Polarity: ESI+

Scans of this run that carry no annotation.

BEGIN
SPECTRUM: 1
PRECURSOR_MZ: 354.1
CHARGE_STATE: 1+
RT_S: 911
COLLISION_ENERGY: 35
130.1; 4
177.1; 9
207.4; 2
208.0; 12
225.0; 100
261.0; 1
279.1; 11
336.1; 3
END

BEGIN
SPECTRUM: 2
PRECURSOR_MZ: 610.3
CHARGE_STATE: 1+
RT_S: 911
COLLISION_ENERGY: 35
174.1; 3
195.1; 15
224.2; 3
236.3; 8
365.2; 11
366.3; 5
368.2; 12
397.2; 100
398.3; 27
413.4; 2
434.3; 3
436.1; 15
437.2; 3
448.2; 97
449.2; 26
577.3; 22
578.3; 10
592.2; 3
END

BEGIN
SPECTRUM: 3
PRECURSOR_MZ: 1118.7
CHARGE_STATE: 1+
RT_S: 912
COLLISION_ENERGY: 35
661.4; 100
END

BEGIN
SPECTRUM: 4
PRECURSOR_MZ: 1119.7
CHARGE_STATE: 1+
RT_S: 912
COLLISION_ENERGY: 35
581.7; 46
1090.7; 100
END

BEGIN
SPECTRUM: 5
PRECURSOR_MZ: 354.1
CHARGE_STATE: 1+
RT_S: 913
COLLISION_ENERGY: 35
130.2; 4
177.1; 9
207.5; 1
208.1; 12
225.1; 100
279.0; 11
336.1; 2
END

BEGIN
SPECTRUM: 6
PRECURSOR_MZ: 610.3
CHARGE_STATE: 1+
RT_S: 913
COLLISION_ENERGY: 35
195.1; 15
224.1; 2
236.2; 7
348.2; 2
365.2; 11
366.2; 4
368.2; 9
369.2; 2
397.3; 100
398.2; 23
434.2; 3
436.1; 14
437.2; 3
448.2; 99
449.3; 22
577.2; 22
578.3; 8
592.3; 4
END

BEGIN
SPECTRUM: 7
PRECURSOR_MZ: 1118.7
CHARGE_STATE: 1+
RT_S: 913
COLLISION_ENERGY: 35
770.7; 86
960.7; 63
1100.6; 100
END

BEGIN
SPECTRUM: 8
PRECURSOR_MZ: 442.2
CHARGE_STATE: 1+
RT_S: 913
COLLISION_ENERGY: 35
177.1; 2
221.1; 100
383.0; 4
END

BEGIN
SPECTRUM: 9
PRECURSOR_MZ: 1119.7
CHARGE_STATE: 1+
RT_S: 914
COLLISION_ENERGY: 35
781.4; 28
795.0; 100
END

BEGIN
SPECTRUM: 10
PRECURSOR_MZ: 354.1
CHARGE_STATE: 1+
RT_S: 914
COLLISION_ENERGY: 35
130.1; 4
177.1; 9
208.0; 12
225.1; 100
279.0; 10
336.1; 2
END

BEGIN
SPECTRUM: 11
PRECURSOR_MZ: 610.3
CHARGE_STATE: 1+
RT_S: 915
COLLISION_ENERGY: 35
174.2; 3
195.2; 15
224.2; 3
236.2; 6
365.2; 12
366.3; 5
368.1; 11
397.3; 100
398.3; 25
434.2; 4
436.2; 14
437.2; 3
448.2; 100
449.2; 22
577.3; 21
578.4; 8
591.2; 3
592.3; 4
END

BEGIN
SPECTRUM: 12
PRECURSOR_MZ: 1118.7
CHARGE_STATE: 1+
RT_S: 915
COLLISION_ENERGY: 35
486.5; 100
END

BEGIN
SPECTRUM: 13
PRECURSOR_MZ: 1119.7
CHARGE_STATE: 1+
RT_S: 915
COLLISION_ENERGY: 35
909.0; 63
1083.4; 100
END

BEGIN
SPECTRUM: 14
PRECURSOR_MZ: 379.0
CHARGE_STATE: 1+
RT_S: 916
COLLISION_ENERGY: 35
310.0; 34
311.0; 100
END

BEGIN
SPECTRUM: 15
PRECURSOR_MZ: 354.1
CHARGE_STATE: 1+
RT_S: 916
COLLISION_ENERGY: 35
130.1; 3
177.1; 8
208.0; 12
225.0; 100
279.0; 10
336.1; 2
END

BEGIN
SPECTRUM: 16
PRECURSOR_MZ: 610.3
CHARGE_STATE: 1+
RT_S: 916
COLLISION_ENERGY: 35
174.2; 2
195.1; 15
224.2; 3
236.2; 8
365.2; 12
366.2; 4
368.2; 11
397.2; 100
398.2; 25
434.1; 3
436.2; 12
437.3; 3
448.2; 93
449.2; 23
577.3; 22
578.2; 9
591.3; 2
592.3; 3
END

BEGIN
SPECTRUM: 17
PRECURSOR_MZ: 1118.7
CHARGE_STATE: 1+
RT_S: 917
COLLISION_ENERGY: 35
928.5; 29
1052.2; 89
1086.7; 100
END

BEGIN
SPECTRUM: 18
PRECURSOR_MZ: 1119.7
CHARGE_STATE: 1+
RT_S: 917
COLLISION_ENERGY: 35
788.2; 45
834.4; 100
971.9; 31
1028.9; 82
1091.5; 36
END

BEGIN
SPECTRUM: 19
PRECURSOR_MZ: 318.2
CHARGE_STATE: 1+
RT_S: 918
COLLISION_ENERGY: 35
121.2; 20
145.1; 4
156.1; 7
162.2; 1
163.1; 2
179.1; 11
180.1; 70
187.1; 33
205.0; 100
217.1; 1
222.9; 3
229.1; 47
235.1; 2
247.0; 69
265.0; 93
300.2; 3
300.9; 15
END

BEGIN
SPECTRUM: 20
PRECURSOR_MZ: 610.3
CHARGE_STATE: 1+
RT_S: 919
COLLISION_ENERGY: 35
174.2; 2
195.1; 16
236.2; 7
365.2; 13
366.2; 5
368.2; 11
369.3; 3
397.3; 100
398.3; 28
434.2; 4
436.2; 11
437.3; 3
448.2; 100
449.3; 25
577.3; 22
578.4; 10
591.3; 2
592.2; 4
END

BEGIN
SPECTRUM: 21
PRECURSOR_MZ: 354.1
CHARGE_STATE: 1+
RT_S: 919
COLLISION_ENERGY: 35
122.2; 1
130.1; 4
177.1; 9
207.9; 13
225.0; 100
279.1; 11
336.0; 2
END

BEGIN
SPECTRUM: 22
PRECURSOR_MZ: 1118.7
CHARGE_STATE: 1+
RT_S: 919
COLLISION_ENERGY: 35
1100.6; 100
END

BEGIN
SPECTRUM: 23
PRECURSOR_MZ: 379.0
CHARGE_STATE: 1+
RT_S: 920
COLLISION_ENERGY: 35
310.0; 30
311.0; 100
END

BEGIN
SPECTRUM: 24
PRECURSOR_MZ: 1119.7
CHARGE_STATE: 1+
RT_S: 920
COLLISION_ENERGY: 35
375.0; 100
603.4; 35
1028.0; 79
1055.6; 47
END

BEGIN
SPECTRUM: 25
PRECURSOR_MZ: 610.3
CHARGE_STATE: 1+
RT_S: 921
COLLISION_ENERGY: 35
195.2; 17
224.2; 3
236.2; 7
365.4; 12
366.3; 5
368.1; 9
369.2; 3
397.2; 97
398.3; 29
434.3; 3
436.1; 13
437.2; 3
448.3; 100
449.2; 27
577.2; 22
578.2; 9
591.3; 3
592.3; 3
END

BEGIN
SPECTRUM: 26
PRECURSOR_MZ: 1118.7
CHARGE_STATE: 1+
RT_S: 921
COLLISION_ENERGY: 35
812.3; 32
909.3; 100
END

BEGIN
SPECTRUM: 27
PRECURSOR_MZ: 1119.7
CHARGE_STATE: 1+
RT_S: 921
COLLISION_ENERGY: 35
988.6; 23
1045.3; 69
1096.7; 30
1101.0; 100
END

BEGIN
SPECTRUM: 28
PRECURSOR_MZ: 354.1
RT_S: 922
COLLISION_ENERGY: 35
130.1; 3
177.0; 8
207.9; 12
225.0; 100
279.1; 11
336.0; 2
337.1; 1
END

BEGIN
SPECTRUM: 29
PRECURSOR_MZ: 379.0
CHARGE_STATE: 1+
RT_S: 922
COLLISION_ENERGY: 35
310.0; 33
310.9; 100
END

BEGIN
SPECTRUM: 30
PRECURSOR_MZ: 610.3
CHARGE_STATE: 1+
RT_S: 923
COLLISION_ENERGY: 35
195.1; 15
224.2; 2
236.3; 7
336.3; 3
365.2; 11
366.2; 5
368.2; 11
397.2; 100
398.2; 25
434.1; 3
436.1; 15
437.3; 3
448.2; 98
449.2; 26
577.3; 22
578.3; 9
591.3; 2
592.2; 4
END

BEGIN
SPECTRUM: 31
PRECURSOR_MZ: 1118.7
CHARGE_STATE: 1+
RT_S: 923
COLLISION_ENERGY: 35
432.2; 100
END

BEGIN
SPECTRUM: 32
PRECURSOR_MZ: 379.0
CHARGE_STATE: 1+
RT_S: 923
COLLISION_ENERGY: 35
310.0; 41
311.0; 100
END

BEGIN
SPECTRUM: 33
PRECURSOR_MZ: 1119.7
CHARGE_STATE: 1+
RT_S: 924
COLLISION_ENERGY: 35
667.8; 35
840.1; 92
899.3; 23
933.4; 100
1091.4; 43
END

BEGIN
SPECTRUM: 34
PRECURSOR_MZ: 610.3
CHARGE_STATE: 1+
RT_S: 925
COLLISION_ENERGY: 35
174.1; 3
195.1; 17
236.2; 5
365.3; 13
366.2; 6
368.2; 13
369.2; 3
397.3; 100
398.3; 47
413.3; 3
434.3; 3
436.1; 12
437.2; 6
448.2; 99
449.2; 41
577.3; 21
578.3; 15
592.2; 3
END

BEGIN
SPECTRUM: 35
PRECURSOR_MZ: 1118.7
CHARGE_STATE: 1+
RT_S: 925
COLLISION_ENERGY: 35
646.7; 35
909.6; 14
1091.7; 100
END

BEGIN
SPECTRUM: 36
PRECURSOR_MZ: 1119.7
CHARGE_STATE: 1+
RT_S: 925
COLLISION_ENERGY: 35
850.6; 8
920.8; 34
963.0; 35
1008.6; 88
1009.7; 52
1076.1; 100
1093.1; 63
END

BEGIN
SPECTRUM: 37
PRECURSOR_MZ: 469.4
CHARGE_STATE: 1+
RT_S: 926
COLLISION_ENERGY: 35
245.3; 21
258.1; 23
264.1; 23
322.1; 29
331.7; 21
340.4; 71
357.3; 42
369.0; 36
393.9; 100
405.3; 36
419.3; 22
423.0; 17
433.2; 30
449.7; 32
451.0; 58
452.2; 64
453.2; 21
459.2; 34
END

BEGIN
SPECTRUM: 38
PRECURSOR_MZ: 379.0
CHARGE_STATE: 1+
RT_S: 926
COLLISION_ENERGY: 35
310.0; 29
311.0; 100
END

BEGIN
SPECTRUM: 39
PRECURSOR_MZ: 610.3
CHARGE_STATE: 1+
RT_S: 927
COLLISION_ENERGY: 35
174.1; 3
195.1; 15
224.1; 2
236.3; 7
365.3; 12
366.3; 5
368.2; 10
369.3; 3
397.3; 99
398.3; 25
436.2; 13
437.2; 3
448.2; 100
449.2; 23
577.3; 20
578.4; 9
591.4; 2
592.3; 3
END

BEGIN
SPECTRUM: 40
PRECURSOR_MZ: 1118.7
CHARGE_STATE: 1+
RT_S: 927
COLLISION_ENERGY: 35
365.2; 23
403.6; 100
1086.5; 72
END

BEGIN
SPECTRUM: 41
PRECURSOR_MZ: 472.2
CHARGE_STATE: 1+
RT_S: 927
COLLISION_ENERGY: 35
251.1; 100
END

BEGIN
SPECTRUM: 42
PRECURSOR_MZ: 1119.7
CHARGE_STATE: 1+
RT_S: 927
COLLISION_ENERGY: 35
989.0; 100
END

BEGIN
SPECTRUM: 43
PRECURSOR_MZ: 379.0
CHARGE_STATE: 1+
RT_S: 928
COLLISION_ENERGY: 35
310.0; 33
311.0; 100
END

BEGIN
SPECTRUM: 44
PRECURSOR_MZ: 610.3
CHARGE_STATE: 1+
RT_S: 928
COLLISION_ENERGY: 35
174.2; 3
195.1; 16
236.2; 7
336.1; 3
365.2; 13
366.3; 7
368.2; 13
369.3; 5
397.2; 94
398.2; 46
413.3; 3
436.2; 16
437.2; 7
448.2; 100
449.2; 43
577.2; 20
578.3; 19
592.3; 4
END

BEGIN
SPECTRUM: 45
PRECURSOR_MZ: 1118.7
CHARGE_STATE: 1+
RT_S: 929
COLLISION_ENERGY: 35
987.9; 74
990.5; 74
1007.6; 68
1075.7; 100
END

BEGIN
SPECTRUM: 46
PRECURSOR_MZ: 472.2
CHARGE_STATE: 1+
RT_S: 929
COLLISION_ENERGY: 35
251.1; 100
310.2; 1
END

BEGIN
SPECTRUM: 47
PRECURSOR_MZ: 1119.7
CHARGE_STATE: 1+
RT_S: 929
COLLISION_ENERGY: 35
704.5; 16
1091.5; 100
END

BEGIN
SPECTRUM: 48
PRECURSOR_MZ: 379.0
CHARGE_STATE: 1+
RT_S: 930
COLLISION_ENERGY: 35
310.0; 31
311.0; 100
END

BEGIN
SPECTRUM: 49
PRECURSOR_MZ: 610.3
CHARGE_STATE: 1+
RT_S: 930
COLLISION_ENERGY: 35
174.2; 3
195.1; 16
224.2; 3
236.1; 8
365.2; 12
366.2; 6
368.2; 12
369.3; 3
397.3; 100
398.3; 27
434.3; 3
436.2; 15
437.3; 2
448.2; 94
449.3; 26
577.3; 23
578.3; 9
592.2; 4
END

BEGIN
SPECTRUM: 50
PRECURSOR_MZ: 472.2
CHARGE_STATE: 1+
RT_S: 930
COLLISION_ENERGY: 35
251.1; 100
END

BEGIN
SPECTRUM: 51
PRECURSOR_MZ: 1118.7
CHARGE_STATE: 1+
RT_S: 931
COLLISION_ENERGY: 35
494.1; 71
700.6; 91
808.6; 73
818.5; 100
1016.9; 86
END

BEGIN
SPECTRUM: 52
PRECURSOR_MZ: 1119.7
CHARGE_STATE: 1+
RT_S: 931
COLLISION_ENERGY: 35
635.1; 100
END

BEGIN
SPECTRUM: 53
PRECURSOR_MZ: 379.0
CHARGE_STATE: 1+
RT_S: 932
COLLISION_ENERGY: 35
310.0; 37
311.0; 100
END

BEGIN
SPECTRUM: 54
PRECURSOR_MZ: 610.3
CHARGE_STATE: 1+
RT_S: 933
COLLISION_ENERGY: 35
174.2; 3
195.1; 16
224.2; 3
236.3; 7
365.2; 12
366.2; 3
368.2; 12
369.3; 3
397.3; 100
398.3; 25
413.2; 2
436.1; 16
437.2; 3
448.2; 99
449.2; 24
577.2; 22
578.4; 9
592.2; 5
END

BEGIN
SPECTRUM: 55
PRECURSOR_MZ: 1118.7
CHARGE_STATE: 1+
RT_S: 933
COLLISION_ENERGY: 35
726.4; 100
1003.5; 98
1063.6; 68
END

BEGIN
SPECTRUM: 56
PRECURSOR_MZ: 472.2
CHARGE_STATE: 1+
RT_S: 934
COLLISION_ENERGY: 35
251.1; 100
END

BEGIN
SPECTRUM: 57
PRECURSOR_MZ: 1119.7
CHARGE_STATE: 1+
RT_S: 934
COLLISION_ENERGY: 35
866.0; 34
1095.8; 46
1102.0; 100
END

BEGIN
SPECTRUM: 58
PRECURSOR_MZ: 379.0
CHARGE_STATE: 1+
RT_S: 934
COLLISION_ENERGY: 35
310.0; 32
311.0; 100
END

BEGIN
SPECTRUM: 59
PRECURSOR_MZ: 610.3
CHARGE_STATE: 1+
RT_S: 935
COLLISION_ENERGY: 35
174.3; 2
195.1; 14
224.2; 2
236.2; 7
365.2; 10
366.2; 4
368.2; 11
369.3; 2
397.3; 100
398.3; 25
434.2; 3
436.2; 13
448.2; 97
449.2; 23
577.3; 22
578.3; 8
591.3; 2
592.2; 3
END

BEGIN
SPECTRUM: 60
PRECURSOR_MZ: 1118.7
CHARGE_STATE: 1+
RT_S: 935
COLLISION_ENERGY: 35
509.9; 38
986.9; 60
988.0; 51
1093.6; 100
END
